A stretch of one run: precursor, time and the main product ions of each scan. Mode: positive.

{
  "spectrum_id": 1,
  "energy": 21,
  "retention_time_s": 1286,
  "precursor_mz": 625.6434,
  "mz": [88.1121, 89.9181, 102.9280, 119.9533, 237.0780, 245.1116, 271.3132, 277.7713, 513.2569, 566.5724, 569.3167, 573.8495, 625.6411],
  "intensity": [100, 12, 14, 14, 13, 16, 14, 19, 18, 20, 20, 14, 37]
}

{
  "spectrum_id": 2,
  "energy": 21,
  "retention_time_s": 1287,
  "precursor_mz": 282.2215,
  "mz": [55.0516, 75.8736, 90.9765, 133.0868, 164.1406, 197.9515, 230.1177, 282.2218],
  "intensity": [4, 4, 6, 4, 4, 4, 3, 100]
}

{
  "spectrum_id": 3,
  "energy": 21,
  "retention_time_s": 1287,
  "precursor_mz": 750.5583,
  "mz": [88.1121, 750.5586],
  "intensity": [100, 58]
}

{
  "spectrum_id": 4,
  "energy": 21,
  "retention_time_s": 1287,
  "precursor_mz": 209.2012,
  "mz": [149.0233, 167.0340, 209.2011],
  "intensity": [3, 1, 100]
}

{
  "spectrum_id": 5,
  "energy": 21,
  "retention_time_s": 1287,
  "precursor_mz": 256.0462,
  "mz": [125.1072, 194.0093, 256.0459],
  "intensity": [8, 60, 100]
}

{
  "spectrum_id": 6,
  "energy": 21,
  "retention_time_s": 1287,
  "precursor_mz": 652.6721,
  "mz": [70.0252, 71.0640, 88.1120, 228.8744, 371.7523, 565.5664, 652.6716],
  "intensity": [7, 8, 100, 9, 7, 12, 55]
}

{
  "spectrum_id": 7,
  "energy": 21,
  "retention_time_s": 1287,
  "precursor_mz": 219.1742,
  "mz": [110.0184, 202.0897, 219.1742],
  "intensity": [2, 5, 100]
}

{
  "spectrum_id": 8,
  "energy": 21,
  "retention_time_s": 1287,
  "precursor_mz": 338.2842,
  "mz": [256.2635, 303.3042, 321.3145, 338.2861],
  "intensity": [78, 8, 19, 100]
}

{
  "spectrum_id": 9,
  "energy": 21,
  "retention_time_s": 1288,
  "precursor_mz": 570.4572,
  "mz": [89.0597, 133.0858, 163.1036, 173.9528, 208.8751, 234.9149, 328.8555, 371.2288, 570.4579],
  "intensity": [14, 33, 14, 14, 16, 15, 17, 21, 100]
}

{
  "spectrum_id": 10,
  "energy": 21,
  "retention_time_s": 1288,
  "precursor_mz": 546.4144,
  "mz": [66.0435, 97.1294, 99.0840, 102.1275, 137.9992, 156.1385, 255.8580, 305.0573, 334.6563, 507.7535],
  "intensity": [38, 37, 38, 41, 39, 100, 40, 34, 40, 39]
}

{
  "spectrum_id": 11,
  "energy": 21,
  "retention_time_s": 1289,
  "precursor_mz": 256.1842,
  "mz": [125.1075, 194.0093, 256.1841],
  "intensity": [1, 4, 100]
}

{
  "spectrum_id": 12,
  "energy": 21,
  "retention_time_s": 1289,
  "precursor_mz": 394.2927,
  "mz": [150.0264, 151.0285, 151.1946, 155.8772, 187.7968, 209.1176],
  "intensity": [62, 45, 41, 35, 41, 100]
}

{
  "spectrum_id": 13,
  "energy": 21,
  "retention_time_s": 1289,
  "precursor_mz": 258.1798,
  "mz": [196.0060, 258.1790],
  "intensity": [5, 100]
}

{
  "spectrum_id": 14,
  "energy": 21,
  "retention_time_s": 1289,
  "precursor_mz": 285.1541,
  "mz": [70.0910, 116.9662, 159.0131, 201.0601, 219.7551, 241.0917, 243.1068, 285.1537],
  "intensity": [6, 47, 77, 46, 7, 22, 63, 100]
}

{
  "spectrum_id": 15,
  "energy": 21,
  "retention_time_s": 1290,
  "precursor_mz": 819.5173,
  "mz": [89.0351, 99.8794, 105.1133, 568.1669, 668.0004, 735.4240],
  "intensity": [90, 86, 87, 90, 88, 100]
}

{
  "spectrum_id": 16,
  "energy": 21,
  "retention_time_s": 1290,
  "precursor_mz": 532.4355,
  "mz": [92.1195, 137.9768, 142.1225, 333.0941, 356.6675, 415.0681],
  "intensity": [21, 19, 100, 25, 21, 25]
}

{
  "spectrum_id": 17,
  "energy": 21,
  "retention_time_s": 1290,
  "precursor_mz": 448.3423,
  "mz": [142.9068, 149.0237, 208.1138, 256.1328],
  "intensity": [92, 100, 92, 95]
}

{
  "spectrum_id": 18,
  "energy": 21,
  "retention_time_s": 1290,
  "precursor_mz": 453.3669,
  "mz": [58.0276, 60.0808, 134.9038, 210.8069, 234.1413, 286.7251, 298.0078, 298.8709, 318.7922, 319.8006, 336.8027, 345.0227, 363.7881, 381.8005, 394.8057, 397.7952, 408.7880, 426.7995],
  "intensity": [16, 34, 20, 18, 18, 17, 20, 18, 91, 21, 35, 19, 100, 31, 27, 29, 99, 39]
}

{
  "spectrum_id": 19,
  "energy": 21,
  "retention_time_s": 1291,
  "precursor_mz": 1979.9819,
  "mz": [156.8818, 166.9419, 177.7864, 189.3591, 192.6611, 204.1239, 353.6080, 431.5289, 921.7003],
  "intensity": [81, 84, 84, 85, 74, 79, 100, 84, 84]
}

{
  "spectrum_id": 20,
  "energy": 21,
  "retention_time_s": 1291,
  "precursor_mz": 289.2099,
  "mz": [88.1120, 203.1131, 234.7896, 270.2424],
  "intensity": [100, 12, 10, 10]
}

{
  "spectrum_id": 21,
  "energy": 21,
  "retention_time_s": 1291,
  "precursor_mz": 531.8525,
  "mz": [142.1229, 145.0601, 405.8550, 471.4049],
  "intensity": [100, 25, 37, 28]
}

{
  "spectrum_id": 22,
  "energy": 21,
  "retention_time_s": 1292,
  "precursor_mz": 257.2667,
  "mz": [65.0464, 66.0932, 152.8618, 153.0598, 162.9713, 188.0934, 188.2343, 195.0123, 196.0051, 201.8546, 202.9650, 203.7948, 257.2668],
  "intensity": [1, 1, 1, 1, 1, 1, 1, 3, 2, 1, 1, 1, 100]
}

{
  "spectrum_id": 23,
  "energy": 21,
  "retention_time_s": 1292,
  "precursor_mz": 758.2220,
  "mz": [81.9743, 148.0882, 149.0449, 167.0550, 221.0847, 225.0425, 239.0948, 281.0510, 299.0612, 341.0184, 344.9781, 355.0693, 359.0273, 362.3196, 415.0370, 429.0887, 503.1063, 758.2212],
  "intensity": [3, 3, 9, 4, 8, 4, 5, 16, 28, 8, 3, 13, 14, 3, 12, 14, 8, 100]
}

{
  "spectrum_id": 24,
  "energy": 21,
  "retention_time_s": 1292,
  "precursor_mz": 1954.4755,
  "mz": [206.5803, 215.7902, 252.0569, 1368.4984],
  "intensity": [91, 100, 89, 96]
}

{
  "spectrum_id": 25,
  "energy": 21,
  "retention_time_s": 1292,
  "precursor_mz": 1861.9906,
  "mz": [155.2610, 162.6209, 292.9933, 321.8036, 411.4669, 431.5738, 458.2122, 486.1183, 517.5138, 625.0016, 973.3400, 1147.4012, 1762.6847, 1784.8203],
  "intensity": [56, 53, 54, 66, 66, 54, 60, 61, 55, 64, 65, 74, 100, 66]
}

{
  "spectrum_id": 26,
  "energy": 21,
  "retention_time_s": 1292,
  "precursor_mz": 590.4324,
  "mz": [69.0501, 85.9809, 102.1277, 134.9064, 141.1770, 230.0935, 330.8449, 345.9799, 549.8541, 590.4340],
  "intensity": [8, 9, 100, 8, 9, 10, 11, 9, 10, 29]
}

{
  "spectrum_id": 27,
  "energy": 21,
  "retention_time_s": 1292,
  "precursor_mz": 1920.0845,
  "mz": [150.2278, 159.7244, 159.8201, 180.5780, 502.5360, 618.2175, 722.5871, 1493.2015],
  "intensity": [80, 75, 81, 74, 94, 78, 91, 100]
}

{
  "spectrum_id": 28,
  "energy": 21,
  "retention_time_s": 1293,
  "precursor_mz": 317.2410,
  "mz": [77.8909, 87.1188, 102.1277, 158.9492, 216.7552, 265.8379],
  "intensity": [9, 10, 100, 9, 9, 8]
}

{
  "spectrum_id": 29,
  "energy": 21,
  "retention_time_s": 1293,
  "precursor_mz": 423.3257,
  "mz": [52.9893, 69.0694, 138.0800, 197.7810, 202.1575, 363.7902, 381.8022, 397.2366, 423.3253],
  "intensity": [6, 5, 6, 7, 6, 38, 9, 6, 100]
}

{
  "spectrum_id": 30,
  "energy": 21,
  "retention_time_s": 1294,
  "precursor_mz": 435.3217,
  "mz": [55.8972, 114.1296, 203.0711, 319.9985, 360.8776, 435.3261],
  "intensity": [30, 30, 36, 32, 31, 100]
}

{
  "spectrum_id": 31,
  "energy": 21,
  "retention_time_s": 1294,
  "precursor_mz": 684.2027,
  "mz": [73.0469, 190.1547, 221.0845, 225.0436, 281.0523, 341.0184, 345.1780, 355.0705, 359.0276, 363.0114, 429.0889, 488.3688, 603.5894, 624.9924, 682.3456, 684.2023],
  "intensity": [6, 5, 14, 7, 5, 11, 5, 22, 26, 5, 40, 6, 6, 6, 5, 100]
}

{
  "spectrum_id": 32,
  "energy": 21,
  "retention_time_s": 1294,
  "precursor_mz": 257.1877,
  "mz": [53.0486, 60.9434, 194.0094, 195.0129, 196.0038, 257.1875],
  "intensity": [1, 1, 1, 3, 1, 100]
}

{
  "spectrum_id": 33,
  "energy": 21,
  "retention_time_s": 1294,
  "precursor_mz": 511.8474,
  "mz": [72.9713, 74.0720, 130.0146, 262.8574, 327.2014, 469.8002],
  "intensity": [43, 40, 41, 43, 100, 49]
}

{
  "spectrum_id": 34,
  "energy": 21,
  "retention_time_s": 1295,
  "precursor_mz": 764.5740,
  "mz": [102.1277, 764.5741],
  "intensity": [100, 39]
}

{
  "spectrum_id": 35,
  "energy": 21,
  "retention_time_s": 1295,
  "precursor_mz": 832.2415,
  "mz": [107.0901, 127.9821, 145.0501, 149.0452, 199.1818, 221.0846, 239.0952, 281.0511, 285.0100, 299.0617, 316.2715, 355.0692, 359.0277, 415.0360, 417.2864, 438.4290, 832.2390],
  "intensity": [5, 5, 6, 10, 6, 15, 7, 10, 6, 12, 5, 61, 7, 10, 6, 6, 100]
}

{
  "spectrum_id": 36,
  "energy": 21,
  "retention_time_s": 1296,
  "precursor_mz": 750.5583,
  "mz": [88.1120, 750.5578],
  "intensity": [100, 60]
}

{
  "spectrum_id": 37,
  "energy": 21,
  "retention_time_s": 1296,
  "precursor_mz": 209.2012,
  "mz": [149.0233, 209.2010],
  "intensity": [4, 100]
}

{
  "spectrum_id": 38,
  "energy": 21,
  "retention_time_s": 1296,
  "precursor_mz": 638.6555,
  "mz": [97.0947, 102.1276, 103.1312, 122.1508, 124.0811, 302.8832],
  "intensity": [15, 100, 18, 15, 12, 14]
}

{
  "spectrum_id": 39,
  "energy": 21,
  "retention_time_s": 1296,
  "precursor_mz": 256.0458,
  "mz": [88.0757, 125.1072, 157.0796, 194.0093, 256.0461],
  "intensity": [8, 15, 9, 62, 100]
}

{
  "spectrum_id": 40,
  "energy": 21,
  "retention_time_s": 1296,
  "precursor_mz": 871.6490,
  "mz": [136.9059, 166.0983, 201.1571, 209.2013, 237.1751, 266.1208, 660.2936],
  "intensity": [9, 9, 10, 100, 10, 10, 12]
}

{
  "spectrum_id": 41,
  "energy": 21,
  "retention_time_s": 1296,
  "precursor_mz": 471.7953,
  "mz": [51.0334, 88.1123, 93.9423, 102.1278, 131.8634, 335.8634, 423.7783],
  "intensity": [79, 72, 66, 100, 70, 75, 70]
}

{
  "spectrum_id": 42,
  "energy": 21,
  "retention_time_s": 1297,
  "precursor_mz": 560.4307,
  "mz": [61.0716, 97.9218, 120.0032, 170.1543, 474.9171],
  "intensity": [42, 49, 38, 100, 46]
}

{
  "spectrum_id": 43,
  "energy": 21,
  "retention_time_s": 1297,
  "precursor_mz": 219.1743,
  "mz": [79.0373, 103.0519, 130.8243, 191.0455, 215.1708, 219.1743],
  "intensity": [2, 2, 2, 2, 2, 100]
}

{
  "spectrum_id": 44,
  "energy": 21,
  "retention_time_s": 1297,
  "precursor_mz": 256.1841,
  "mz": [88.0758, 125.1074, 194.0092, 256.1840],
  "intensity": [1, 1, 4, 100]
}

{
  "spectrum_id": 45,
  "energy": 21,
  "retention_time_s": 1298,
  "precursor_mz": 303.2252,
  "mz": [88.1122, 102.1277, 102.8630],
  "intensity": [10, 100, 6]
}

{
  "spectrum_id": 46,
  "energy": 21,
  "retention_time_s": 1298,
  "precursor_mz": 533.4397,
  "mz": [66.0577, 82.0493, 87.9050, 199.0096, 401.0135],
  "intensity": [85, 100, 92, 93, 85]
}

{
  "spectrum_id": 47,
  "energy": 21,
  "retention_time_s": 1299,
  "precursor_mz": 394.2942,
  "mz": [71.0856, 79.8855, 149.0231, 153.0131, 209.1173, 265.0688, 357.8199],
  "intensity": [51, 36, 54, 37, 100, 34, 38]
}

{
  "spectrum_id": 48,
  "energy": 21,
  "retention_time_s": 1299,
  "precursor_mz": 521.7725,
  "mz": [118.9969, 171.0175, 173.1603, 189.0930, 236.2297, 285.1984, 330.8440, 335.2050, 425.2120, 521.7705],
  "intensity": [15, 14, 13, 12, 15, 13, 100, 15, 13, 47]
}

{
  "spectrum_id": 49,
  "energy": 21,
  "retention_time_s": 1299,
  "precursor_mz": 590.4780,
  "mz": [102.1279, 271.2382, 280.0958, 562.9052],
  "intensity": [100, 15, 18, 17]
}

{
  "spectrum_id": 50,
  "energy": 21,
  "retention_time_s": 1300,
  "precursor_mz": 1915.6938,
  "mz": [206.4773, 218.0849, 330.5340, 419.9401, 516.3643, 664.2633, 808.1843, 958.8547, 1502.7131],
  "intensity": [65, 61, 71, 66, 71, 70, 75, 71, 100]
}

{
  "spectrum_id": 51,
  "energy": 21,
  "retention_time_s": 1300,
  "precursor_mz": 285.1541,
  "mz": [116.9664, 159.0131, 201.0599, 241.0912, 243.1069, 283.1395, 285.1538],
  "intensity": [40, 54, 52, 25, 85, 9, 100]
}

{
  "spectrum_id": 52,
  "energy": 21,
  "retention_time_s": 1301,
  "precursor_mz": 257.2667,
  "mz": [150.0348, 172.1460, 195.0122, 196.0054, 205.9738, 257.2668],
  "intensity": [1, 1, 3, 1, 1, 100]
}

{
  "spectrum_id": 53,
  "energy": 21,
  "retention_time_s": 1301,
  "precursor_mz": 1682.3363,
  "mz": [150.6686, 163.6030, 168.1648, 204.7098, 212.9809, 289.4300, 303.5878, 407.0841, 631.3336, 843.0237, 1021.5224, 1335.5544],
  "intensity": [84, 82, 83, 97, 89, 100, 82, 96, 83, 96, 93, 90]
}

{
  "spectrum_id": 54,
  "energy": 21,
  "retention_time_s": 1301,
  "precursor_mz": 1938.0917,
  "mz": [191.8829, 211.0277, 377.7908, 625.0123, 1857.1593, 1892.5939],
  "intensity": [75, 78, 89, 98, 100, 92]
}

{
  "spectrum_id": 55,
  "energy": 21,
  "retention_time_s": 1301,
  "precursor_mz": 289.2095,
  "mz": [50.7706, 55.4634, 59.3238, 60.8821, 88.1120, 101.7530, 115.8268, 178.2822],
  "intensity": [10, 8, 8, 9, 100, 9, 9, 9]
}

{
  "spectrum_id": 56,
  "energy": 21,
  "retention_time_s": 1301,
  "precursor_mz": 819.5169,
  "mz": [123.9949, 156.1745, 158.9642, 407.4932, 598.6790],
  "intensity": [39, 100, 48, 49, 44]
}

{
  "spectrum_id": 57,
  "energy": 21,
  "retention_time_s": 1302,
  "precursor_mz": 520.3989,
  "mz": [102.1276, 164.8288, 375.4603, 445.1987],
  "intensity": [100, 93, 77, 95]
}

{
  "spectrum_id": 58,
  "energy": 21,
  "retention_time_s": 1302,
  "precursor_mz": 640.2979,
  "mz": [102.1277, 111.0607, 173.1770, 240.9340, 284.7836, 312.2087],
  "intensity": [100, 16, 15, 16, 16, 14]
}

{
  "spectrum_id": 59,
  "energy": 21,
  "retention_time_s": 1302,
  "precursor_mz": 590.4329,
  "mz": [77.0839, 102.1277, 181.9080, 228.8779, 234.8510, 330.8437, 366.9974, 384.2690, 590.4329],
  "intensity": [13, 100, 12, 13, 15, 33, 18, 14, 23]
}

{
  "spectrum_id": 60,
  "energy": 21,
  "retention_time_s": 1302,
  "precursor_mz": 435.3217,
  "mz": [86.9781, 159.0395, 166.8070, 173.9537, 435.3235],
  "intensity": [31, 31, 34, 30, 100]
}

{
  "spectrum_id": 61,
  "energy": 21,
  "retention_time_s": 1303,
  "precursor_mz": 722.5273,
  "mz": [106.9088, 120.8499, 146.1592, 165.7943, 201.7631, 246.9996, 300.2301, 305.3736, 356.8065, 359.1733, 461.3240, 495.2652, 538.7784, 551.3278, 607.3899, 608.3957, 663.4525, 722.5267],
  "intensity": [2, 2, 2, 2, 2, 2, 2, 2, 2, 2, 2, 8, 2, 21, 25, 2, 30, 100]
}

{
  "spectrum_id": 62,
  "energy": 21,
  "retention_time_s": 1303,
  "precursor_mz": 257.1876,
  "mz": [68.0715, 101.1205, 182.0452, 195.0126, 196.0045, 203.8715, 257.1875],
  "intensity": [1, 1, 1, 3, 1, 1, 100]
}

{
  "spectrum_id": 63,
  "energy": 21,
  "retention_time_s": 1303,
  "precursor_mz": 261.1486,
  "mz": [97.8771],
  "intensity": [100]
}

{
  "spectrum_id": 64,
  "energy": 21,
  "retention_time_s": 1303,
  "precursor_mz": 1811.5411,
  "mz": [170.4756, 209.1102, 243.9766, 265.4768, 299.0292, 512.3375, 527.6110, 578.8315, 1765.1438],
  "intensity": [86, 75, 82, 78, 76, 73, 71, 100, 89]
}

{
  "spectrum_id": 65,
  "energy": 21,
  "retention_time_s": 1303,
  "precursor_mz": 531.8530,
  "mz": [102.1280, 142.1225, 175.8200, 263.9662],
  "intensity": [27, 100, 21, 23]
}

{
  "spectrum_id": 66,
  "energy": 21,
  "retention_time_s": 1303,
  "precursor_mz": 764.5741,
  "mz": [102.1277, 764.5740],
  "intensity": [100, 36]
}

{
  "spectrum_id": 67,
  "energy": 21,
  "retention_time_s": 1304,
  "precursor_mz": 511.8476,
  "mz": [63.9160, 92.0140, 117.1257, 126.9607, 217.0787, 327.2016, 406.7895],
  "intensity": [69, 60, 56, 60, 67, 100, 74]
}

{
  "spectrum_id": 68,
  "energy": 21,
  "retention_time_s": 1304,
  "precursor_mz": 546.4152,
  "mz": [86.9688, 156.1384, 192.9147, 331.3465, 502.7818, 531.6403],
  "intensity": [32, 100, 31, 29, 27, 30]
}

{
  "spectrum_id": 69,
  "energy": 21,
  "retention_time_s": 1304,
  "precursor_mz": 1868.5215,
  "mz": [684.7997, 732.0847, 819.1277, 1109.4095],
  "intensity": [89, 99, 100, 94]
}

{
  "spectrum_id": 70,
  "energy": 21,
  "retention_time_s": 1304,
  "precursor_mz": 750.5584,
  "mz": [88.1120, 750.5579],
  "intensity": [100, 55]
}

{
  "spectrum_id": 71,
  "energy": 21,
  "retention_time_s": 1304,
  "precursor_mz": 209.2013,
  "mz": [149.0233, 209.2010],
  "intensity": [4, 100]
}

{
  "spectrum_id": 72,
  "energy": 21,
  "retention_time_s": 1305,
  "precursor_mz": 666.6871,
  "mz": [75.0722, 102.1277, 259.0516, 290.7151, 321.7441, 378.7445, 565.5648, 609.1180, 610.3970, 666.6868],
  "intensity": [5, 100, 6, 4, 6, 5, 8, 6, 6, 19]
}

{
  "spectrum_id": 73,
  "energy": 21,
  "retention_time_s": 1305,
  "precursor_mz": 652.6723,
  "mz": [87.9095, 88.1121, 167.8054, 184.9402, 241.2009, 298.7271, 500.5338, 565.5659, 587.3878, 652.6737],
  "intensity": [6, 100, 5, 6, 5, 5, 6, 13, 5, 30]
}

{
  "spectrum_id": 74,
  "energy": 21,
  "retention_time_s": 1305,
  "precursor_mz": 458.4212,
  "mz": [62.8930, 88.1121, 187.9370, 207.0618, 345.4013, 443.0139],
  "intensity": [92, 100, 86, 91, 86, 86]
}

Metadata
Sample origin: Homo sapiens; human cytomegalovirus
MS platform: Thermo Orbitrap Exploris 240
Preparation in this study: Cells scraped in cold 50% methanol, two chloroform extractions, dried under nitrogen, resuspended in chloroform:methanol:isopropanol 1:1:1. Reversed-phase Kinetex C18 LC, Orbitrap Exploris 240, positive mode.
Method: positive mode, reversed phase C18
Strain: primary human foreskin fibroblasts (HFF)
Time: 72 hours post infection
Material: cultured primary fibroblast cells
Treatment: HCMV infection with vehicle (water)
Data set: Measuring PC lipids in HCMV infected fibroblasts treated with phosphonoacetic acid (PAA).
